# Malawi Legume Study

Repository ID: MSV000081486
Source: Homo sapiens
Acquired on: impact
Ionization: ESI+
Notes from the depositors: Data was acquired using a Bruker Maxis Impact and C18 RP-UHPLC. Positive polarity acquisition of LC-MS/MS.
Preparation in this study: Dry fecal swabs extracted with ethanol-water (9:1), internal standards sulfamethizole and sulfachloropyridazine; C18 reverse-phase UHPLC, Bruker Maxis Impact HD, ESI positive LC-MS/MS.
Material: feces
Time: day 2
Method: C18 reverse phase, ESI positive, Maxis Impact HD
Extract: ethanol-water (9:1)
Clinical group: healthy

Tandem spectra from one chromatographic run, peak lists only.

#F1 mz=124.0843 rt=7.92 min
```
81.071 <1.7>
84.062 <2.4>
101.948 <1.2>
107.061 <1.6>
124.087 <100.0>
```

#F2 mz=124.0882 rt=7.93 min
```
81.070 <3.9>
112.040 <1.9>
115.963 <2.0>
117.973 <2.2>
124.087 <100.0>
```

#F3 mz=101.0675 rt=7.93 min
```
84.045 <10.1>
101.070 <100.0>
```

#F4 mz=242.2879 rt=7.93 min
```
85.099 <12.1>
162.111 <6.1>
216.068 <5.7>
239.935 <4.3>
242.285 <100.0>
```

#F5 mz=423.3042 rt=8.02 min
```
123.041 <9.3>
123.118 <7.7>
142.123 <8.7>
143.968 <8.3>
146.017 <9.3>
147.012 <9.0>
152.991 <8.7>
173.041 <8.3>
175.005 <7.7>
176.986 <16.0>
179.001 <7.0>
180.972 <7.0>
180.992 <7.3>
183.043 <7.0>
189.003 <12.7>
199.026 <8.7>
205.018 <8.3>
213.045 <10.0>
216.923 <9.7>
223.105 <7.7>
249.170 <12.0>
310.315 <7.0>
313.280 <7.0>
341.312 <12.3>
359.349 <8.3>
377.215 <8.3>
379.219 <13.3>
380.387 <13.3>
393.307 <7.7>
395.228 <8.0>
406.183 <7.3>
408.381 <9.3>
409.380 <7.3>
421.229 <20.0>
421.339 <10.7>
423.309 <100.0>
```

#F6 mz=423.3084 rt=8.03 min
```
85.028 <4.2>
105.069 <3.3>
116.989 <5.0>
117.069 <3.4>
127.115 <4.7>
136.991 <5.3>
137.118 <5.0>
138.132 <3.4>
140.983 <4.5>
145.084 <6.3>
151.094 <4.7>
153.013 <4.5>
158.994 <5.6>
177.170 <5.8>
201.001 <3.6>
211.099 <4.5>
215.983 <4.9>
225.103 <4.9>
235.100 <4.2>
237.148 <4.1>
242.286 <3.9>
244.849 <3.6>
249.111 <6.1>
257.097 <3.4>
324.147 <4.1>
363.170 <3.8>
377.223 <5.3>
382.209 <4.5>
397.220 <5.2>
400.228 <4.2>
402.239 <4.4>
406.382 <4.2>
420.223 <3.4>
421.231 <16.1>
421.336 <7.4>
423.310 <100.0>
```

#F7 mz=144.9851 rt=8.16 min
```
87.018 <4.7>
117.955 <5.0>
118.065 <5.3>
120.055 <5.6>
121.967 <100.0>
122.970 <4.7>
123.969 <7.0>
131.960 <15.8>
144.983 <20.5>
```

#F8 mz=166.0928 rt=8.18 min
```
108.041 <6.6>
124.087 <100.0>
125.068 <7.4>
125.083 <7.7>
146.963 <8.5>
148.089 <15.7>
149.074 <10.9>
```

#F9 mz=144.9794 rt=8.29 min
```
85.039 <20.7>
103.048 <6.3>
104.044 <7.0>
118.062 <5.9>
121.967 <100.0>
123.963 <3.9>
129.030 <3.7>
131.961 <8.1>
```

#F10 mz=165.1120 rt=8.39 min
```
82.062 <5.0>
107.061 <14.2>
123.012 <5.2>
123.054 <5.5>
123.088 <10.7>
124.035 <11.0>
124.087 <100.0>
125.064 <5.7>
129.974 <5.7>
138.094 <7.7>
148.089 <24.2>
163.207 <4.7>
```

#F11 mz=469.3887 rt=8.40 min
```
80.948 <6.6>
137.135 <12.2>
162.907 <11.1>
188.038 <7.3>
210.132 <8.0>
240.055 <6.2>
254.823 <6.2>
264.270 <10.8>
267.056 <10.4>
284.812 <7.3>
294.311 <11.8>
298.851 <11.1>
303.818 <11.8>
306.102 <6.9>
310.261 <12.2>
312.331 <6.2>
323.192 <6.9>
325.066 <6.9>
348.776 <7.6>
350.827 <7.3>
357.879 <7.3>
380.746 <8.0>
400.013 <5.6>
401.717 <6.6>
422.892 <6.9>
425.298 <9.0>
425.975 <6.6>
450.431 <6.2>
467.271 <9.0>
467.490 <5.6>
467.809 <5.9>
469.385 <100.0>
```

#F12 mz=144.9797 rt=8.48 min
```
85.042 <4.6>
104.047 <9.4>
121.932 <4.2>
121.966 <100.0>
123.968 <2.4>
131.962 <20.9>
144.982 <16.2>
```

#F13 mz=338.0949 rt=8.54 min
```
85.103 <63.1>
166.159 <81.5>
178.169 <52.6>
184.890 <52.6>
198.082 <76.3>
236.873 <100.0>
238.133 <76.3>
278.126 <89.4>
296.163 <81.5>
303.311 <100.0>
306.064 <65.8>
322.336 <78.9>
336.147 <57.9>
336.398 <57.9>
```

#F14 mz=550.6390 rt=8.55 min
```
80.056 <28.7>
83.021 <25.7>
113.108 <21.8>
147.016 <31.7>
190.898 <23.8>
213.983 <23.8>
237.094 <20.8>
242.846 <23.8>
243.944 <23.8>
248.162 <34.6>
261.169 <20.8>
267.113 <21.8>
269.950 <21.8>
282.292 <24.8>
284.814 <37.6>
285.814 <27.7>
293.222 <34.6>
295.275 <46.5>
298.357 <100.0>
336.987 <29.7>
362.879 <21.8>
382.938 <21.8>
385.174 <20.8>
446.710 <23.8>
448.286 <29.7>
450.921 <31.7>
468.814 <23.8>
531.900 <40.6>
541.552 <49.5>
547.916 <26.7>
548.449 <25.7>
```

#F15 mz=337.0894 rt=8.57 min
```
81.068 <63.9>
86.063 <100.0>
121.104 <58.3>
131.069 <63.9>
149.092 <58.3>
152.008 <66.7>
170.147 <47.2>
206.887 <63.9>
252.990 <91.7>
253.105 <55.6>
277.908 <80.6>
295.179 <94.4>
321.234 <52.8>
```

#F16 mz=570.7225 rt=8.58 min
```
81.030 <10.3>
117.088 <16.5>
145.102 <12.1>
154.066 <11.6>
154.137 <11.2>
157.122 <12.5>
162.111 <18.3>
180.056 <12.1>
193.775 <14.3>
202.866 <11.2>
205.065 <12.9>
208.905 <11.2>
215.141 <18.3>
226.945 <13.8>
234.230 <12.9>
241.946 <14.3>
252.252 <11.2>
266.856 <10.7>
269.028 <13.8>
283.110 <11.6>
289.195 <9.8>
313.196 <11.2>
391.426 <13.8>
404.934 <10.3>
409.783 <13.4>
414.782 <11.6>
424.734 <12.1>
433.383 <12.9>
445.393 <12.9>
461.155 <10.3>
531.686 <11.6>
549.553 <12.9>
568.524 <9.4>
568.565 <49.6>
570.721 <100.0>
```

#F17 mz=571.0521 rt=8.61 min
```
81.033 <6.4>
115.070 <7.6>
117.093 <21.2>
140.043 <4.0>
148.047 <4.5>
163.911 <4.3>
184.892 <4.5>
233.181 <4.6>
263.959 <4.0>
267.177 <5.3>
283.256 <6.1>
284.802 <4.6>
305.792 <4.6>
311.282 <7.5>
313.286 <6.4>
343.754 <4.0>
379.077 <4.8>
530.910 <4.3>
534.765 <8.3>
552.040 <4.6>
563.737 <4.5>
568.570 <7.2>
569.400 <4.1>
569.488 <4.9>
571.055 <100.0>
```

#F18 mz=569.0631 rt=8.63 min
```
99.045 <30.4>
117.087 <100.0>
175.127 <40.2>
190.897 <31.5>
193.081 <34.8>
233.063 <31.5>
236.120 <38.0>
244.168 <75.0>
283.273 <30.4>
284.809 <63.0>
291.225 <50.0>
311.308 <47.8>
313.325 <30.4>
329.203 <30.4>
352.798 <90.2>
424.176 <31.5>
500.764 <34.8>
531.695 <32.6>
532.099 <50.0>
546.068 <40.2>
563.722 <33.7>
566.590 <38.0>
566.847 <33.7>
```

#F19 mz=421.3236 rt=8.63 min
```
82.950 <7.0>
85.106 <12.0>
134.961 <8.6>
147.117 <6.0>
172.065 <7.8>
179.109 <4.9>
216.863 <7.3>
216.922 <4.9>
335.901 <4.9>
342.747 <4.7>
347.104 <5.7>
370.758 <4.4>
378.819 <4.2>
401.259 <6.2>
419.304 <4.7>
419.368 <7.3>
421.327 <100.0>
```

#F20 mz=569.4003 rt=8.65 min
```
86.107 <53.7>
90.978 <64.2>
112.118 <50.7>
135.103 <40.3>
150.937 <41.8>
164.908 <40.3>
175.128 <94.0>
200.949 <46.3>
215.147 <40.3>
226.952 <58.2>
264.275 <53.7>
274.166 <49.2>
300.292 <61.2>
309.169 <38.8>
311.191 <41.8>
352.819 <44.8>
424.212 <50.7>
430.904 <52.2>
546.555 <46.3>
551.062 <53.7>
566.460 <40.3>
566.559 <100.0>
566.653 <50.7>
567.309 <46.3>
```

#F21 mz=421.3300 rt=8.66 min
```
85.100 <6.1>
107.050 <4.7>
124.037 <7.3>
127.128 <8.2>
138.064 <7.3>
149.024 <14.6>
162.911 <8.2>
174.024 <6.1>
184.876 <6.7>
186.154 <11.7>
192.064 <8.5>
202.899 <9.6>
208.912 <5.2>
210.022 <9.6>
216.921 <9.9>
239.142 <7.6>
250.880 <4.7>
252.858 <5.2>
255.946 <7.3>
269.202 <6.7>
283.157 <5.0>
284.775 <5.5>
284.813 <7.9>
285.827 <6.4>
300.983 <6.1>
311.935 <8.2>
335.157 <5.0>
352.806 <5.5>
352.893 <7.3>
379.200 <5.0>
398.097 <7.9>
419.198 <6.7>
419.267 <16.3>
419.369 <5.2>
421.327 <100.0>
```

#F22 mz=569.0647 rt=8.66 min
```
80.947 <39.6>
81.031 <59.3>
117.089 <76.9>
122.025 <27.5>
186.127 <100.0>
197.111 <30.8>
204.113 <36.3>
213.932 <27.5>
219.044 <52.7>
226.956 <39.6>
239.088 <33.0>
244.164 <85.7>
282.281 <37.4>
282.308 <30.8>
284.291 <36.3>
284.823 <51.7>
300.283 <28.6>
302.216 <71.4>
305.870 <43.9>
306.215 <49.4>
309.330 <40.6>
310.311 <61.5>
311.314 <34.1>
313.335 <30.8>
352.232 <31.9>
352.798 <89.0>
389.250 <49.4>
395.294 <46.1>
446.701 <43.9>
521.548 <33.0>
566.417 <36.3>
```

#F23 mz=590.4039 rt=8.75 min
```
81.030 <6.7>
138.054 <8.4>
172.980 <7.5>
175.135 <12.9>
176.928 <6.7>
178.026 <7.0>
182.052 <6.7>
186.126 <13.1>
201.871 <6.7>
226.944 <8.7>
247.241 <6.7>
285.823 <6.4>
311.310 <8.1>
327.343 <9.8>
342.765 <6.7>
352.801 <7.3>
354.899 <7.3>
402.753 <11.7>
415.315 <8.7>
420.212 <14.5>
420.902 <6.7>
422.401 <7.0>
451.373 <7.0>
504.663 <7.0>
529.422 <7.5>
542.807 <6.7>
546.627 <8.9>
555.139 <9.5>
562.279 <8.7>
576.593 <13.4>
586.365 <7.8>
587.436 <9.5>
587.550 <92.5>
588.388 <12.0>
588.549 <39.9>
590.407 <100.0>
```

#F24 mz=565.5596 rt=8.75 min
```
146.115 <13.1>
156.077 <7.6>
158.957 <20.4>
162.912 <16.4>
164.929 <9.4>
185.115 <8.5>
221.182 <7.9>
224.115 <7.3>
230.896 <7.3>
254.283 <8.8>
281.296 <23.1>
282.279 <97.6>
283.286 <31.0>
284.821 <10.3>
291.215 <12.2>
299.298 <15.5>
300.301 <7.3>
309.319 <13.4>
310.274 <14.6>
310.312 <100.0>
311.314 <13.1>
312.356 <7.0>
326.831 <7.6>
327.339 <29.8>
383.777 <8.8>
397.266 <8.2>
421.286 <8.2>
430.921 <7.9>
452.727 <7.6>
473.714 <7.0>
498.380 <14.6>
500.866 <7.6>
516.452 <7.3>
523.430 <10.0>
563.305 <7.0>
563.375 <24.0>
```

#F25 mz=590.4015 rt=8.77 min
```
81.028 <5.2>
90.961 <3.8>
91.054 <4.4>
101.096 <3.8>
117.088 <6.3>
157.103 <4.0>
175.133 <4.5>
184.886 <4.0>
186.120 <5.1>
215.140 <9.0>
233.168 <7.0>
234.194 <3.8>
236.231 <3.9>
248.167 <3.9>
264.271 <3.8>
273.190 <5.4>
284.820 <8.9>
292.217 <4.0>
310.313 <5.3>
421.010 <3.7>
441.298 <3.8>
451.243 <3.8>
541.721 <3.9>
548.849 <3.5>
553.060 <4.4>
555.240 <3.8>
576.596 <4.3>
582.375 <3.5>
587.550 <100.0>
588.552 <34.0>
588.896 <5.7>
590.400 <95.8>
```

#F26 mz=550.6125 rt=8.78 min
```
80.948 <17.5>
89.056 <16.4>
99.081 <12.7>
179.990 <14.8>
184.891 <32.8>
190.899 <26.5>
214.983 <14.8>
222.983 <15.4>
242.851 <11.1>
252.869 <11.6>
258.001 <13.8>
280.294 <11.6>
282.278 <12.7>
282.824 <11.6>
296.267 <16.4>
296.329 <21.7>
298.296 <21.7>
298.348 <100.0>
299.345 <16.4>
317.015 <11.6>
342.784 <14.3>
344.668 <13.2>
349.167 <15.9>
374.228 <15.4>
394.910 <11.6>
407.291 <13.8>
414.942 <15.4>
425.346 <13.8>
442.825 <17.5>
464.740 <12.7>
480.184 <19.1>
484.003 <15.9>
547.276 <20.1>
547.382 <13.2>
548.438 <18.5>
548.616 <18.0>
```

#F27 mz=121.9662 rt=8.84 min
```
121.074 <12.7>
121.967 <100.0>
122.096 <15.3>
```

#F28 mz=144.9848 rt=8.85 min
```
102.074 <3.2>
116.969 <1.6>
119.968 <2.4>
121.966 <100.0>
122.956 <2.2>
123.963 <13.3>
124.057 <1.7>
128.965 <2.9>
131.929 <2.6>
131.963 <13.0>
144.982 <50.4>
```

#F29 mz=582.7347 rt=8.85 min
```
81.031 <100.0>
99.080 <41.5>
115.077 <26.3>
117.090 <39.8>
168.902 <29.7>
175.133 <47.5>
184.893 <20.3>
185.892 <32.2>
196.093 <27.1>
208.147 <22.9>
216.147 <28.0>
234.180 <20.3>
244.169 <30.5>
244.994 <21.2>
252.173 <35.6>
262.229 <25.4>
270.284 <26.3>
273.194 <30.5>
282.277 <41.5>
285.851 <24.6>
300.790 <20.3>
302.861 <24.6>
304.944 <31.3>
322.215 <28.8>
379.750 <22.0>
380.222 <22.0>
380.243 <21.2>
389.262 <29.7>
414.813 <24.6>
414.854 <40.7>
415.015 <25.4>
429.272 <22.9>
504.672 <23.7>
525.346 <32.2>
554.878 <28.8>
575.387 <22.0>
```

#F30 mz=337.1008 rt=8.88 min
```
84.080 <3.9>
100.050 <4.0>
152.002 <4.4>
169.034 <9.7>
252.886 <4.0>
254.143 <3.0>
276.173 <4.7>
281.208 <3.5>
321.115 <3.9>
335.149 <3.2>
337.103 <100.0>
```

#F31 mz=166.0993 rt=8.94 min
```
83.057 <3.5>
84.042 <7.2>
86.060 <2.6>
107.059 <7.9>
108.064 <2.4>
119.956 <3.5>
124.064 <8.8>
124.087 <100.0>
125.085 <6.6>
125.104 <4.4>
126.073 <9.0>
148.094 <6.5>
149.088 <5.9>
166.098 <71.5>
```

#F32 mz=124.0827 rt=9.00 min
```
83.059 <100.0>
107.060 <43.4>
```

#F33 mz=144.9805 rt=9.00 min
```
85.040 <4.0>
104.044 <1.6>
117.974 <1.3>
118.964 <1.1>
121.966 <100.0>
123.963 <4.6>
131.960 <12.0>
135.995 <2.3>
144.982 <22.9>
```

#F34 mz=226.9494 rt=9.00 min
```
90.977 <100.0>
105.028 <5.9>
117.978 <9.1>
144.083 <5.9>
158.963 <24.5>
160.964 <5.9>
161.975 <9.7>
182.896 <6.8>
183.085 <5.0>
204.994 <7.4>
```

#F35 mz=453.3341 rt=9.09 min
```
80.947 <5.3>
90.977 <5.1>
95.050 <8.4>
108.996 <7.4>
138.131 <7.4>
151.112 <6.3>
158.965 <8.1>
184.132 <11.7>
186.127 <6.3>
187.006 <7.1>
187.035 <77.7>
188.040 <9.9>
191.011 <5.6>
195.974 <5.6>
205.054 <7.1>
209.134 <5.6>
212.035 <5.6>
216.895 <5.3>
216.921 <5.3>
226.952 <13.7>
236.830 <5.3>
242.853 <8.4>
252.876 <5.6>
284.818 <11.9>
298.175 <5.6>
302.824 <5.8>
305.114 <6.6>
311.079 <7.6>
382.973 <9.6>
388.820 <5.8>
391.951 <6.3>
394.198 <7.6>
436.404 <18.8>
438.419 <5.8>
451.324 <7.1>
453.331 <100.0>
```

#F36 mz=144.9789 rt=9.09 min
```
99.045 <1.2>
116.968 <2.0>
121.966 <100.0>
122.971 <1.6>
123.910 <1.2>
123.964 <5.7>
131.963 <11.8>
144.982 <26.4>
```

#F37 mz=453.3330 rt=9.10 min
```
80.950 <11.5>
90.975 <10.8>
138.127 <6.2>
162.912 <7.5>
165.162 <4.1>
167.112 <6.0>
182.892 <4.1>
184.134 <8.9>
186.972 <8.9>
187.036 <60.1>
189.044 <5.3>
206.053 <6.0>
208.910 <5.8>
216.919 <4.8>
227.954 <5.3>
232.777 <4.3>
239.239 <5.8>
260.008 <5.3>
268.297 <5.0>
271.322 <3.8>
285.818 <7.2>
286.826 <7.0>
286.986 <5.0>
316.978 <4.6>
320.908 <6.7>
338.653 <3.8>
381.334 <5.8>
405.310 <4.8>
412.990 <4.1>
436.407 <21.9>
436.492 <5.3>
451.195 <4.8>
453.331 <100.0>
```

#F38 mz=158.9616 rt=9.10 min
```
90.977 <100.0>
92.952 <7.8>
117.060 <5.0>
135.974 <6.7>
```

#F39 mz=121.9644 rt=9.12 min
```
121.966 <100.0>
122.072 <58.8>
122.096 <66.2>
```

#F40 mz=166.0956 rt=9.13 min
```
80.945 <5.3>
84.044 <4.4>
85.045 <5.3>
112.095 <3.1>
120.083 <3.6>
120.978 <5.1>
123.078 <3.4>
124.087 <65.7>
125.079 <16.5>
126.115 <3.9>
127.062 <2.9>
148.073 <3.7>
148.092 <5.1>
149.084 <3.9>
150.064 <7.8>
151.009 <4.9>
166.096 <100.0>
```
